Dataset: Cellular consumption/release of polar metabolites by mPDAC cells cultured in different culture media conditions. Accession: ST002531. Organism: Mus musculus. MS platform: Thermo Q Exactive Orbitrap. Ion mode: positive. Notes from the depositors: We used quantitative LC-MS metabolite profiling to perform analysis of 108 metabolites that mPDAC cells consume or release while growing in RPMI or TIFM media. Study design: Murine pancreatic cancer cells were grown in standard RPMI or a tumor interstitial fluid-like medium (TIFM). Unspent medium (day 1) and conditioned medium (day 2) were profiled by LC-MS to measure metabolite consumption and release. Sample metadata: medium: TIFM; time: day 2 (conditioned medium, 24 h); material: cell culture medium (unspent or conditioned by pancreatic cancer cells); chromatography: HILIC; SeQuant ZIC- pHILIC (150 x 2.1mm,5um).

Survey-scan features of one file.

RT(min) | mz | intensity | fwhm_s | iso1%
9.55 | 192.273 | 1.7e6 | 19 | -
9.55 | 98.811 | 1.6e6 | 13 | -
9.55 | 162.563 | 1.5e6 | 21 | -
9.55 | 85.197 | 1.4e6 | 9 | -
9.55 | 256.781 | 1.3e6 | 22 | -
9.55 | 184.731 | 1.3e6 | 26 | -
9.55 | 107.608 | 1.3e6 | 18 | -
9.55 | 216.329 | 1.3e6 | 17 | -
9.55 | 113.241 | 1.2e6 | 13 | -
9.55 | 79.115 | 1.2e6 | 20 | -
9.55 | 329.139 | 1.2e6 | 14 | -
9.55 | 227.562 | 1.1e6 | 14 | -
9.55 | 411.559 | 1.1e6 | 11 | -
9.55 | 75.805 | 1.0e6 | 11 | -
9.55 | 98.807 | 1.0e6 | 12 | -
9.55 | 74.216 | 9.8e5 | 12 | -
9.57 | 132.082 | 5.8e7 | 17 | -
9.57 | 72.056 | 5.8e6 | 6 | -
9.57 | 87.079 | 4.2e6 | 17 | -
9.57 | 91.059 | 2.8e6 | 15 | -
9.57 | 159.573 | 2.1e6 | 18 | -
9.57 | 159.456 | 2.0e6 | 18 | -
9.57 | 250.889 | 2.0e6 | 18 | -
9.57 | 237.907 | 1.9e6 | 19 | -
9.57 | 92.482 | 1.6e6 | 20 | -
9.57 | 360.175 | 1.5e6 | 17 | -
9.57 | 469.814 | 1.4e6 | 9 | -
9.57 | 384.582 | 1.3e6 | 11 | -
9.57 | 73.611 | 1.3e6 | 12 | -
9.57 | 264.961 | 1.3e6 | 13 | -
9.57 | 86.420 | 1.2e6 | 19 | -
9.57 | 86.032 | 1.1e6 | 19 | -
9.57 | 81.562 | 1.1e6 | 21 | -
9.57 | 89.217 | 1.1e6 | 22 | -
9.57 | 93.455 | 1.1e6 | 15 | -
9.57 | 97.534 | 1.0e6 | 21 | -
9.57 | 115.050 | 1.0e6 | 12 | -
9.57 | 88.001 | 9.3e5 | 9 | -
9.59 | 133.074 | 6.8e7 | 20 | 5
9.59 | 132.092 | 1.7e7 | 17 | -
9.59 | 132.085 | 1.3e7 | 17 | -
9.59 | 159.514 | 4.9e6 | 15 | -
9.59 | 134.084 | 4.1e6 | 17 | -
9.59 | 93.065 | 3.5e6 | 15 | -
9.59 | 553.817 | 2.9e6 | 7 | -
9.59 | 294.447 | 2.0e6 | 19 | -
9.59 | 341.033 | 1.4e6 | 7 | -
9.59 | 74.229 | 1.4e6 | 12 | -
9.59 | 541.358 | 1.3e6 | 11 | -
9.59 | 109.809 | 1.3e6 | 17 | -
9.59 | 74.231 | 1.2e6 | 11 | -
9.59 | 75.486 | 1.1e6 | 20 | -
9.59 | 96.145 | 1.0e6 | 9 | -
9.59 | 485.015 | 9.4e5 | 11 | -
9.61 | 132.091 | 2.4e7 | 8 | -
9.61 | 132.064 | 2.1e7 | 7 | -
9.61 | 132.088 | 1.2e7 | 13 | -
9.61 | 132.087 | 8.4e6 | 22 | -
9.61 | 205.906 | 1.2e6 | 12 | -
9.63 | 132.072 | 4.8e7 | 17 | -
9.63 | 662.500 | 2.3e6 | 21 | -
9.63 | 464.272 | 1.3e6 | 9 | -
9.63 | 88.810 | 1.1e6 | 19 | -
9.65 | 90.055 | 7.5e7 | 8 | -
9.65 | 109.254 | 1.2e6 | 21 | -
9.69 | 129.066 | 2.1e6 | 12 | -
9.69 | 424.041 | 1.9e6 | 9 | -
9.71 | 132.083 | 3.8e7 | 5 | -
9.71 | 157.080 | 2.0e6 | 11 | -
9.71 | 159.512 | 1.5e6 | 9 | -
9.75 | 147.077 | 3.2e8 | 5 | -
9.77 | 169.059 | 3.8e6 | 7 | -
9.77 | 148.118 | 2.8e6 | 39 | -
9.77 | 174.076 | 2.1e6 | 6 | -
9.80 | 135.067 | 4.9e7 | 6 | -
9.80 | 124.079 | 1.3e6 | 11 | -
9.80 | 358.105 | 1.0e6 | 9 | -
9.80 | 124.071 | 9.4e5 | 12 | -
9.82 | 147.071 | 4.1e6 | 8 | -
9.82 | 152.087 | 1.8e6 | 7 | -
9.82 | 101.071 | 1.7e6 | 13 | -
9.82 | 424.008 | 1.7e6 | 6 | -
9.82 | 130.045 | 1.5e6 | 11 | -
9.82 | 147.061 | 1.4e6 | 14 | -
9.82 | 147.090 | 1.1e6 | 9 | -
9.82 | 298.163 | 9.7e5 | 8 | -
9.82 | 147.065 | 9.5e5 | 11 | -
9.84 | 110.027 | 1.8e6 | 12 | -
9.84 | 88.058 | 1.6e6 | 14 | -
9.84 | 685.187 | 1.5e6 | 13 | -
9.84 | 293.146 | 1.0e6 | 9 | -
9.86 | 147.077 | 6.4e8 | 8 | 6
9.86 | 152.094 | 2.9e8 | 14 | -
9.86 | 130.050 | 2.2e8 | 15 | 4
9.86 | 135.067 | 6.0e7 | 11 | -
9.86 | 151.090 | 8.6e6 | 14 | -
9.86 | 176.094 | 4.3e6 | 15 | -
9.88 | 171.077 | 1.0e7 | 15 | 8
9.88 | 84.045 | 4.8e6 | 14 | -
9.88 | 148.074 | 4.8e6 | 13 | -
